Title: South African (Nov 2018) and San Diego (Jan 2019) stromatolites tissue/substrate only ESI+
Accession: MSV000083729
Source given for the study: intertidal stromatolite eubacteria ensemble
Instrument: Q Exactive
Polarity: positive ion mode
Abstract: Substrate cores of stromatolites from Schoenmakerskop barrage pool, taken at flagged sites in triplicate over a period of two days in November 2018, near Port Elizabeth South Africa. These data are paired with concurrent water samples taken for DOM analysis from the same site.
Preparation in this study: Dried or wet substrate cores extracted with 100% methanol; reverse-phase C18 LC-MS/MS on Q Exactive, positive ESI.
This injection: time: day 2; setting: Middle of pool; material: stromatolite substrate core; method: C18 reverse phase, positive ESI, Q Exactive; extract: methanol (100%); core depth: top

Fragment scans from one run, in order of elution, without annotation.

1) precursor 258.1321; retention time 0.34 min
Mass  intensity
84.960  42
155.068  15
171.063  51
188.956  8
192.986  12
198.940  5
202.971  20
206.967  5
211.953  9
216.951  85
216.986  5
219.985  4
220.982  100
234.961  61
234.996  14
240.085  7
243.998  5
258.131  30

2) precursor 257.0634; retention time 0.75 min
Mass  intensity
127.050  10
140.068  18
155.031  6
239.052  7
257.063  100

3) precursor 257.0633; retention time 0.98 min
Mass  intensity
79.955  3
120.941  10
138.951  4
139.987  4
140.068  57
143.957  25
155.032  6
161.967  21
204.917  4
213.049  3
215.978  5
239.052  6
257.063  100

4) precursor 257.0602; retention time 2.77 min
Mass  intensity
84.960  4
140.068  56
151.007  7
152.015  3
169.017  13
187.027  8
193.017  7
211.028  100
229.038  55
229.062  2
234.043  14
252.055  3

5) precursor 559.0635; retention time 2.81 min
Mass  intensity
181.024  100
333.042  5
351.052  5
401.029  11
491.076  50
559.064  2

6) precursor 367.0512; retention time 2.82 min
Mass  intensity
90.948  3
91.054  29
113.964  6
140.068  6
165.000  84
166.979  7
170.975  5
206.027  8
208.006  6
208.989  8
232.006  16
238.044  100
250.016  30
274.049  4
282.034  4
300.001  4

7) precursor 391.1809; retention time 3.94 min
Mass  intensity
82.065  4
149.023  85
167.034  11
176.120  3
223.064  5
237.083  4
257.085  4
261.081  27
263.096  13
275.096  12
279.091  14
293.106  8
359.071  36
373.167  7
391.180  100

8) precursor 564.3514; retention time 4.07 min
Mass  intensity
191.001  3
255.082  3
449.287  8
461.288  22
477.283  100
505.277  50
564.345  17

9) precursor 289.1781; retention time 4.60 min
Mass  intensity
90.977  93
220.935  34
289.180  100

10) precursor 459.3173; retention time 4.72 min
Mass  intensity
160.034  2
175.081  1
177.061  47
201.061  4
219.072  16
459.317  100

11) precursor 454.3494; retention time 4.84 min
Mass  intensity
282.278  3
313.274  26
351.287  32
367.282  100
454.350  40

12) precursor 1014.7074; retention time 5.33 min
Mass  intensity
138.028  4
323.176  4
419.312  19
435.308  99
522.377  100
522.453  6
718.861  4
934.874  4
945.436  4

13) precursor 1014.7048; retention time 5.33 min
Mass  intensity
295.367  5
297.168  4
419.313  16
435.308  95
467.073  4
522.377  100

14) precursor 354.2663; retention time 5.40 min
Mass  intensity
81.070  4
95.086  4
99.080  4
105.070  3
109.064  3
128.164  2
134.105  3
135.117  3
150.077  100
165.127  10
166.130  11
210.194  6
217.987  2
269.926  2
290.256  8
318.252  27
336.262  37
354.263  10

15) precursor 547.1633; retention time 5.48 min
Mass  intensity
173.024  3
191.130  4
195.004  3
211.872  3
363.179  4
395.942  3
397.131  9
398.140  13
490.166  4
491.174  31
519.169  66
529.154  4
547.163  100

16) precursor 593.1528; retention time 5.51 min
Mass  intensity
517.153  4
518.162  4
529.154  7
545.150  15
546.157  100
547.165  14

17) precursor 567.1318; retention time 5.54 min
Mass  intensity
112.151  3
147.978  2
173.029  3
191.040  18
215.041  4
233.051  4
243.873  3
499.312  67
535.082  3
567.131  100

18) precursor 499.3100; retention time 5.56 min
Mass  intensity
85.974  2
93.914  2
104.009  2
173.029  11
174.013  5
189.061  3
191.040  54
209.065  3
215.040  9
233.051  8
412.290  5
481.304  3
499.311  100

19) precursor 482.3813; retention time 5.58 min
Mass  intensity
379.318  30
395.313  100
482.381  36

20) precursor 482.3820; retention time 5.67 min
Mass  intensity
346.243  5
379.318  33
395.314  100
482.382  37

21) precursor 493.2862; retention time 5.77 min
Mass  intensity
97.029  100
104.968  7
122.979  4
164.989  5
195.000  26
219.000  4
237.010  12
288.922  4
493.287  74

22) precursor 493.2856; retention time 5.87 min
Mass  intensity
77.993  3
97.029  100
164.990  4
195.000  22
237.010  8
247.117  3
365.356  3
425.862  3
493.286  82

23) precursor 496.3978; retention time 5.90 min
Mass  intensity
232.958  2
343.222  2
393.334  33
409.329  100
496.398  33

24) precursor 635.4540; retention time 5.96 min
Mass  intensity
102.934  4
275.276  5
290.879  4
337.204  59
337.244  4
355.216  100
373.226  8
612.008  5
635.458  37

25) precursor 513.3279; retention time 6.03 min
Mass  intensity
88.038  2
173.030  10
174.014  3
185.881  2
189.061  3
191.040  50
215.041  10
216.024  2
233.051  9
513.328  100

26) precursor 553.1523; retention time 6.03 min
Mass  intensity
142.018  13
160.028  7
165.891  6
183.044  10
184.028  17
201.055  18
203.034  11
221.046  7
227.037  6
446.294  13
507.308  9
553.151  100

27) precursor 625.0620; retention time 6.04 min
Mass  intensity
323.926  5
442.885  5
488.148  7
516.146  5
569.070  8
596.063  11
597.069  12
601.343  6
625.062  100

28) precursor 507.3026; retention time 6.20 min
Mass  intensity
97.029  100
104.968  5
122.979  2
138.974  3
164.989  4
195.000  28
218.999  4
237.011  14
507.302  81

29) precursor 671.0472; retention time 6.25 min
Mass  intensity
91.023  5
138.125  5
220.151  6
238.108  5
312.764  5
331.315  6
460.157  7
468.733  5
488.154  8
515.142  14
543.134  6
544.140  8
582.444  7
643.054  10
671.047  100

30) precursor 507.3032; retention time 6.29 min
Mass  intensity
97.028  100
104.968  5
122.979  2
138.974  3
164.989  6
195.000  25
218.999  2
237.010  15
507.303  80

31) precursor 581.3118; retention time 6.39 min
Mass  intensity
93.070  6
105.070  8
107.086  7
109.101  6
119.086  11
121.101  5
131.085  5
133.101  8
143.086  7
145.101  10
157.102  8
159.117  6
171.117  6
195.116  5
197.132  8
209.132  5
537.285  7
581.312  100

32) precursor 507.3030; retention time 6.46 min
Mass  intensity
97.029  100
104.968  4
111.044  4
122.979  3
164.989  5
195.000  27
219.000  2
237.010  14
507.302  86

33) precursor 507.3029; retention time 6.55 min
Mass  intensity
78.027  2
85.019  3
93.058  2
96.987  2
97.028  100
104.968  4
111.044  11
164.989  5
195.000  23
201.061  3
218.998  3
237.010  14
507.302  89

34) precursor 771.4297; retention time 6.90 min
Mass  intensity
184.073  5
188.068  4
199.781  3
246.756  3
274.801  4
304.693  3
311.137  12
397.174  11
425.238  5
449.987  3
453.237  6
464.251  4
497.462  4
510.256  5
511.278  4
522.934  4
657.326  5
771.430  100

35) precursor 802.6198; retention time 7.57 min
Mass  intensity
86.097  6
115.124  6
118.010  7
140.068  94
146.982  12
184.073  19
216.108  7
377.305  11
391.944  7
406.429  7
417.298  28
608.107  7
681.541  100
715.545  18
740.614  20
743.486  8
799.431  8
802.617  44

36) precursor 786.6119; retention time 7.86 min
Mass  intensity
86.097  8
125.000  6
184.073  100
236.149  6
349.037  3
417.295  3
601.936  3
664.048  3
699.552  13
786.619  15

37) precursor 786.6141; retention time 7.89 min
Mass  intensity
86.096  11
125.000  4
184.073  100
236.149  5
699.553  16
712.581  3
786.619  18

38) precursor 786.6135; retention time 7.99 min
Mass  intensity
86.097  12
125.000  7
184.073  100
236.150  4
259.217  2
302.934  2
311.047  2
370.996  2
381.741  2
417.298  2
609.833  2
699.555  17
712.582  3
712.847  3
786.618  19

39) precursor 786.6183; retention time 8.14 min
Mass  intensity
86.096  13
125.000  4
171.988  3
184.073  100
203.102  3
236.150  5
443.211  3
471.214  4
529.645  3
699.551  20
712.587  4
786.614  28

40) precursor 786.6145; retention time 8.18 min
Mass  intensity
86.097  11
125.000  3
184.073  100
236.149  5
373.234  3
395.228  3
417.296  3
699.553  19
786.622  21

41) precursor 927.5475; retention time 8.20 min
Mass  intensity
455.171  2
526.189  2
529.207  5
571.219  100
588.224  2
589.227  13
599.215  4
617.221  2
631.240  12
649.251  7

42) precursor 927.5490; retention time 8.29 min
Mass  intensity
292.890  4
499.200  6
529.214  18
558.208  9
571.219  100
588.222  11
589.233  13
590.490  4
617.225  10
631.239  15
634.232  8
649.250  48

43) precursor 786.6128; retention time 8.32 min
Mass  intensity
86.097  11
125.000  5
184.073  100
236.149  3
699.552  21
712.587  3
786.621  15

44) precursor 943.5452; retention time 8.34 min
Mass  intensity
435.965  3
499.197  38
501.179  4
560.188  4
571.215  4
571.966  3
591.939  4
600.224  4
615.208  12
632.248  100
647.236  32
665.242  6

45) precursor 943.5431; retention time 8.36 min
Mass  intensity
128.095  5
136.122  4
499.198  24
571.224  7
574.203  10
615.209  48
632.247  75
633.218  11
647.235  100
665.245  11

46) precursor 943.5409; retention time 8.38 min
Mass  intensity
113.034  6
122.899  5
248.298  5
312.179  5
499.196  17
515.890  6
574.201  7
615.206  45
621.408  6
632.247  50
633.216  8
647.234  100
649.111  6
665.249  17
748.467  7
775.154  7

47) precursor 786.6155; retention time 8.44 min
Mass  intensity
86.097  12
125.000  7
166.799  2
184.073  100
235.769  2
236.150  5
275.258  2
417.296  4
461.665  2
501.851  3
630.124  3
699.553  26
712.584  5
786.624  18

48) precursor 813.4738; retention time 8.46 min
Mass  intensity
152.976  5
184.073  7
188.068  5
237.938  6
383.159  10
496.240  10
519.206  6
561.183  6
643.308  10
813.473  100

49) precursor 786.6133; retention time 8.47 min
Mass  intensity
86.096  10
113.060  3
125.000  7
184.073  100
236.150  5
303.070  2
474.380  2
699.553  24
712.581  5
786.623  22

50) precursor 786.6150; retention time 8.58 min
Mass  intensity
86.097  11
105.879  3
125.000  5
184.073  100
327.666  3
473.328  3
524.568  3
524.786  3
699.556  25
705.424  3

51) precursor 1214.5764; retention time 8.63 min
Mass  intensity
447.214  2
460.224  5
461.230  6
462.233  2
547.270  23
548.274  22
607.291  98
608.295  100

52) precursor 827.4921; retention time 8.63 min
Mass  intensity
142.063  2
188.068  6
222.110  3
311.136  10
334.235  2
369.178  4
397.173  12
464.251  3
481.304  5
509.298  4
510.257  7
567.340  4
576.375  2
622.382  3
657.325  8
680.424  3
769.449  4
827.492  100

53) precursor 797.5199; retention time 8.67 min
Mass  intensity
184.074  3
202.067  4
236.150  5
330.209  3
363.263  4
467.307  11
507.299  5
525.313  14
797.523  100

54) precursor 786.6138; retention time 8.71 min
Mass  intensity
86.097  11
125.000  7
184.073  100
236.149  4
417.298  2
699.553  21
712.582  4
786.624  20

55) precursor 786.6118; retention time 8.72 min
Mass  intensity
86.096  13
125.000  6
184.073  100
236.149  4
417.296  3
699.553  22
712.587  5
786.622  21

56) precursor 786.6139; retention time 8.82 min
Mass  intensity
86.097  13
98.984  3
125.000  4
132.857  3
136.822  3
165.179  3
184.073  100
231.989  4
239.260  3
310.791  4
533.970  3
699.554  38
711.563  4
712.586  7
786.624  22

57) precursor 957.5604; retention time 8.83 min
Mass  intensity
120.034  7
375.963  6
460.968  6
574.206  19
577.454  6
615.207  16
631.490  6
647.235  100
679.263  60
690.954  7
776.306  9

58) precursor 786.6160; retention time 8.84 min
Mass  intensity
86.097  9
121.073  3
125.000  8
132.838  3
184.073  100
562.813  3
699.553  34
712.584  7
786.626  25

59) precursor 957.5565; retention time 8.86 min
Mass  intensity
131.147  6
138.147  7
168.794  6
202.017  6
241.181  6
256.094  7
322.651  6
347.990  8
350.943  6
509.755  6
542.163  6
574.209  38
615.212  19
647.237  100
679.261  63

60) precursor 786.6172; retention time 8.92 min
Mass  intensity
86.097  8
91.869  3
113.060  3
125.000  6
153.862  2
184.073  100
236.148  2
417.297  3
699.554  32
712.586  8
786.624  23
